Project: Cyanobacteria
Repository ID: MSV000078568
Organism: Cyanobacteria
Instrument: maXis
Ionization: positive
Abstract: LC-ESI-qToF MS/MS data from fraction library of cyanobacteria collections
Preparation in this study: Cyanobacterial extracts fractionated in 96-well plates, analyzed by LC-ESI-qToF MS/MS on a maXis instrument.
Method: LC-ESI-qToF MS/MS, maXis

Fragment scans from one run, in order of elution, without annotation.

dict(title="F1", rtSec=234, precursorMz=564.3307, productMz=np.array([564.335, 480.242, 562.311, 122.057, 156.137, 329.200, 384.252, 150.097, 133.104, 540.269, 141.057, 175.110, 505.949, 230.111, 203.116, 203.774, 273.135, 317.208]), ab=np.array([100.00, 32.08, 30.32, 25.93, 12.96, 12.30, 12.30, 12.08, 11.87, 11.87, 11.65, 11.65, 11.65, 11.43, 11.21, 11.21, 11.21, 11.21]))

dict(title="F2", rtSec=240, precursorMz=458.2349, productMz=np.array([458.231, 240.157, 406.216, 440.189, 121.103, 196.179, 423.450, 455.216, 222.101, 440.230, 160.956, 207.140, 256.070, 395.158, 456.054, 456.176, 348.133, 191.105]), ab=np.array([100.00, 14.01, 12.67, 12.13, 11.99, 10.51, 9.97, 9.16, 8.89, 8.89, 8.49, 7.95, 7.95, 7.95, 7.82, 7.82, 7.68, 7.55]))

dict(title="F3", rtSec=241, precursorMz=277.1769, productMz=np.array([277.178, 275.159, 219.036, 115.072, 163.073, 138.022, 81.954, 161.097, 230.015, 135.119, 246.101, 147.088, 189.168, 237.113, 226.845, 275.049, 148.094, 186.115]), ab=np.array([100.00, 10.57, 2.78, 2.74, 2.54, 2.42, 2.30, 2.22, 2.22, 2.18, 2.14, 2.02, 2.02, 2.02, 1.93, 1.93, 1.90, 1.90]))

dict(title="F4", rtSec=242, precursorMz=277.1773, productMz=np.array([277.177, 275.160, 180.027, 209.102, 216.112, 249.250, 118.114, 233.037, 258.941, 201.017, 238.120, 150.055, 176.039, 184.038, 191.924, 195.046, 233.776, 142.018]), ab=np.array([100.00, 5.65, 1.08, 1.08, 1.08, 1.08, 1.06, 1.06, 0.99, 0.98, 0.96, 0.92, 0.92, 0.92, 0.91, 0.91, 0.91, 0.89]))

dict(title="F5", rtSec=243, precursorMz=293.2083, productMz=np.array([293.209, 275.201, 291.189, 190.064, 160.135, 232.017, 134.122, 205.782, 158.118, 266.216, 254.919, 156.077, 227.093, 135.087, 219.112, 251.118, 78.920, 157.990]), ab=np.array([100.00, 10.72, 8.39, 8.29, 7.58, 7.48, 6.98, 6.47, 6.07, 6.07, 5.76, 5.16, 5.16, 5.06, 5.06, 5.06, 4.95, 4.95]))

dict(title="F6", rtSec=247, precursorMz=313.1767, productMz=np.array([313.175, 279.227, 238.084, 267.133, 289.279, 131.061, 214.084, 236.058, 295.220, 195.077, 237.149, 177.076, 198.015, 250.115, 271.083, 240.136, 270.291, 275.040]), ab=np.array([100.00, 14.88, 11.83, 11.47, 10.93, 10.22, 10.22, 9.86, 9.32, 9.14, 8.25, 8.06, 8.06, 8.06, 7.89, 7.71, 7.71, 7.71]))

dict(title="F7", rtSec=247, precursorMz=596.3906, productMz=np.array([596.391, 510.315, 511.321, 105.071, 281.147, 407.128, 204.093, 411.674, 325.160, 524.319, 123.082, 494.293, 392.153, 196.029, 378.164, 478.141, 152.056, 535.115]), ab=np.array([100.00, 36.45, 24.43, 21.53, 14.90, 13.05, 12.84, 12.84, 12.01, 12.01, 11.60, 11.60, 11.39, 10.97, 10.97, 10.97, 10.77, 10.77]))

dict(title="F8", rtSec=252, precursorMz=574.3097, productMz=np.array([574.311, 304.152, 517.284, 478.136, 494.251, 492.258, 495.152, 473.301, 319.228, 117.071, 293.151, 363.217, 150.126, 467.220, 439.132, 206.085, 253.063, 358.145]), ab=np.array([100.00, 19.62, 16.58, 14.28, 14.10, 12.76, 12.38, 12.00, 11.24, 10.10, 10.10, 10.10, 9.91, 9.72, 9.52, 9.14, 8.95, 8.95]))

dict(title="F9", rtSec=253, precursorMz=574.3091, productMz=np.array([574.308, 304.151, 442.331, 471.281, 205.079, 400.184, 443.333, 305.156, 492.242, 123.085, 412.227, 492.202, 571.303, 216.080, 247.099, 506.284, 315.148, 107.084]), ab=np.array([100.00, 30.32, 19.29, 10.78, 9.90, 9.64, 9.64, 9.52, 9.52, 8.88, 8.63, 8.25, 7.49, 7.23, 7.10, 6.98, 6.73, 6.47]))

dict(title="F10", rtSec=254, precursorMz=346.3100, productMz=np.array([346.310, 266.169, 137.063, 138.062, 122.097, 147.117, 303.126, 309.167, 109.064, 304.180, 327.124, 259.069, 329.298, 306.211, 151.029, 258.067, 288.085, 235.092]), ab=np.array([100.00, 40.67, 31.08, 29.37, 28.81, 28.81, 27.69, 27.69, 26.56, 25.98, 25.98, 25.42, 25.42, 24.85, 24.29, 24.29, 24.29, 23.73]))

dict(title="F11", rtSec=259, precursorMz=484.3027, productMz=np.array([484.302, 241.106, 208.081, 401.692, 305.671, 137.096, 294.157, 354.175, 269.113, 351.379, 474.162, 381.149, 235.097, 308.143, 320.666, 329.121, 451.215, 468.817]), ab=np.array([100.00, 5.57, 4.99, 4.63, 4.56, 4.41, 4.41, 4.27, 4.20, 4.20, 4.13, 4.05, 3.98, 3.98, 3.98, 3.98, 3.98, 3.98]))

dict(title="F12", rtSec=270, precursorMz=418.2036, productMz=np.array([418.206, 388.229, 368.165, 152.053, 178.069, 389.225, 400.191, 386.180, 350.158, 388.200, 402.209, 236.069, 334.158, 354.186, 370.184, 168.049, 184.043, 358.178]), ab=np.array([100.00, 37.30, 30.13, 18.12, 18.01, 16.50, 16.19, 15.76, 14.47, 14.47, 12.01, 10.93, 10.83, 10.72, 10.50, 10.08, 9.75, 9.33]))
